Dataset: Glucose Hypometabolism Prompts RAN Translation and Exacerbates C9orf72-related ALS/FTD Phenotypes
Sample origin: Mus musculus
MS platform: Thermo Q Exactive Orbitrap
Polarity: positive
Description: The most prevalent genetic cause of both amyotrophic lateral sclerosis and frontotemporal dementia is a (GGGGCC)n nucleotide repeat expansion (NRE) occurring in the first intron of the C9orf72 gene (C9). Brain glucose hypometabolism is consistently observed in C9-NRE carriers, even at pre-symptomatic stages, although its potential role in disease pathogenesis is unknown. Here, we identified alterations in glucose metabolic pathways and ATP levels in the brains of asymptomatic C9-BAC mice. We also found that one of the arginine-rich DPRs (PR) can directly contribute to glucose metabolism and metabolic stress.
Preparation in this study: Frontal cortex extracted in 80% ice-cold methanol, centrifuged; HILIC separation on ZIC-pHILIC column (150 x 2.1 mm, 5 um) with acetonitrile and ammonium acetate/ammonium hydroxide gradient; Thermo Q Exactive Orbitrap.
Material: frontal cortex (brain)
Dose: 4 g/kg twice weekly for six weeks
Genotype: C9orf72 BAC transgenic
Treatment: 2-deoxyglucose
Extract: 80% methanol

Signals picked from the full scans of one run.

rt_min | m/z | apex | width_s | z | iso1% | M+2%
7.63 | 488.608 | 9.1e4 | 18 | - | - | -
7.63 | 239.102 | 8.8e4 | 14 | - | - | -
7.63 | 425.750 | 7.3e4 | 30 | - | - | -
7.63 | 557.951 | 5.5e4 | 22 | 3 | 91 | -
7.63 | 169.097 | 4.9e4 | 77 | - | - | -
7.63 | 142.042 | 4.7e4 | 24 | - | - | -
7.63 | 493.768 | 4.6e4 | 13 | - | - | -
7.66 | 286.104 | 4.5e5 | 10 | 1 | 10 | -
7.66 | 189.123 | 4.1e5 | 10 | 1 | 8 | 8
7.66 | 244.079 | 1.8e5 | 41 | - | - | -
7.66 | 780.917 | 1.6e5 | 14 | 2 | 66 | -
7.66 | 283.139 | 1.4e5 | 10 | - | - | -
7.66 | 224.112 | 7.8e4 | 14 | - | - | -
7.66 | 511.283 | 7.6e4 | 15 | 2 | 45 | -
7.66 | 246.094 | 6.4e4 | 13 | - | - | -
7.66 | 439.279 | 4.2e4 | 29 | - | - | -
7.68 | 459.035 | 1.0e5 | 14 | - | - | -
7.68 | 453.926 | 7.3e4 | 18 | - | - | -
7.68 | 309.137 | 5.9e4 | 22 | - | - | -
7.68 | 122.060 | 5.3e4 | 88 | - | - | -
7.68 | 545.256 | 4.3e4 | 13 | - | - | -
7.70 | 168.065 | 1.4e5 | 29 | - | - | -
7.70 | 159.998 | 1.1e5 | 13 | - | - | -
7.70 | 493.266 | 1.1e5 | 17 | - | - | -
7.70 | 539.276 | 4.7e4 | 13 | - | - | -
7.70 | 488.943 | 4.2e4 | 19 | - | - | -
7.72 | 165.102 | 5.8e4 | 45 | - | - | -
7.72 | 153.102 | 5.5e4 | 51 | - | - | -
7.74 | 117.102 | 3.5e5 | 28 | 1 | 6 | -
7.74 | 437.053 | 1.2e5 | 22 | - | - | -
7.74 | 152.056 | 1.1e5 | 12 | - | - | -
7.74 | 203.102 | 7.7e4 | 13 | - | - | -
7.74 | 174.038 | 7.6e4 | 12 | - | - | -
7.74 | 178.107 | 6.8e4 | 17 | - | - | -
7.74 | 195.113 | 6.0e4 | 28 | - | - | -
7.76 | 148.060 | 1.4e5 | 13 | - | - | -
7.76 | 111.091 | 4.9e4 | 64 | - | - | -
7.78 | 667.385 | 6.1e4 | 17 | - | - | -
7.78 | 160.133 | 5.8e4 | 40 | - | - | -
7.80 | 198.123 | 3.6e5 | 13 | 1 | 9 | 6
7.80 | 293.188 | 1.0e5 | 23 | - | - | -
7.80 | 196.096 | 6.1e4 | 22 | - | - | -
7.80 | 864.442 | 5.1e4 | 22 | 1 | 56 | -
7.83 | 205.104 | 2.0e5 | 11 | - | - | -
7.83 | 199.039 | 1.9e5 | 171 | - | - | -
7.83 | 567.319 | 1.0e5 | 20 | 3 | 65 | -
7.83 | 262.981 | 8.9e4 | 24 | - | - | -
7.83 | 150.077 | 8.5e4 | 18 | - | - | -
7.83 | 243.060 | 8.3e4 | 13 | - | - | -
7.83 | 469.768 | 6.9e4 | 13 | - | - | -
7.83 | 145.072 | 6.5e4 | 11 | - | - | -
7.83 | 131.081 | 6.1e4 | 37 | - | - | -
7.83 | 179.994 | 5.0e4 | 35 | - | - | -
7.83 | 143.118 | 5.0e4 | 64 | - | - | -
7.83 | 153.066 | 4.5e4 | 71 | - | - | -
7.83 | 470.247 | 4.3e4 | 13 | - | - | -
7.83 | 154.133 | 4.2e4 | 15 | - | - | -
7.83 | 690.403 | 4.2e4 | 30 | - | - | -
7.85 | 281.149 | 6.1e4 | 18 | - | - | -
7.85 | 355.542 | 5.3e4 | 13 | - | - | -
7.87 | 560.816 | 2.5e5 | 16 | 2 | 45 | -
7.87 | 303.070 | 5.0e4 | 11 | - | - | -
7.87 | 330.059 | 4.6e4 | 10 | - | - | -
7.87 | 372.186 | 4.2e4 | 10 | - | - | -
7.89 | 148.096 | 5.4e5 | 15 | 1 | 7 | -
7.89 | 795.922 | 2.1e5 | 19 | 2 | 63 | -
7.89 | 161.107 | 1.8e5 | 29 | - | - | -
7.89 | 469.266 | 1.7e5 | 16 | - | - | -
7.89 | 176.128 | 1.6e5 | 16 | - | - | -
7.89 | 612.318 | 1.2e5 | 21 | - | - | -
7.89 | 172.108 | 7.3e4 | 15 | - | - | -
7.89 | 683.867 | 4.5e4 | 16 | - | - | -
7.91 | 276.126 | 2.5e5 | 12 | 1 | 13 | -
7.91 | 155.081 | 1.5e5 | 31 | - | - | -
7.91 | 128.953 | 1.2e5 | 44 | - | - | -
7.91 | 219.097 | 8.6e4 | 11 | - | - | -
7.91 | 180.102 | 8.1e4 | 43 | - | - | -
7.91 | 241.079 | 4.4e4 | 11 | - | - | -
7.93 | 166.107 | 4.5e5 | 14 | 1 | 7 | -
7.93 | 151.075 | 1.0e5 | 22 | - | - | -
7.93 | 917.974 | 6.9e4 | 20 | 2 | 63 | -
7.93 | 796.925 | 6.0e4 | 19 | - | - | -
7.93 | 251.138 | 5.0e4 | 12 | - | - | -
7.93 | 257.074 | 5.0e4 | 15 | - | - | -
7.93 | 257.096 | 4.9e4 | 15 | - | - | -
7.95 | 205.100 | 1.9e5 | 10 | - | - | -
7.97 | 134.117 | 3.3e5 | 17 | - | - | -
7.97 | 212.128 | 2.8e5 | 26 | 1 | 11 | 9
7.97 | 166.072 | 1.2e5 | 20 | - | - | -
7.97 | 683.367 | 7.4e4 | 20 | 1 | 24 | -
7.97 | 366.176 | 4.6e4 | 19 | - | - | -
7.97 | 284.160 | 4.5e4 | 24 | - | - | -
7.99 | 185.164 | 3.5e5 | 27 | 1 | 10 | -
7.99 | 233.914 | 1.9e5 | 31 | - | - | -
7.99 | 235.912 | 1.7e5 | 33 | - | - | -
7.99 | 269.124 | 1.3e5 | 12 | - | - | -
7.99 | 252.015 | 5.5e4 | 15 | - | - | -
7.99 | 612.652 | 5.3e4 | 21 | - | - | -
7.99 | 133.076 | 5.1e4 | 32 | - | - | -
7.99 | 216.123 | 4.6e4 | 16 | - | - | -
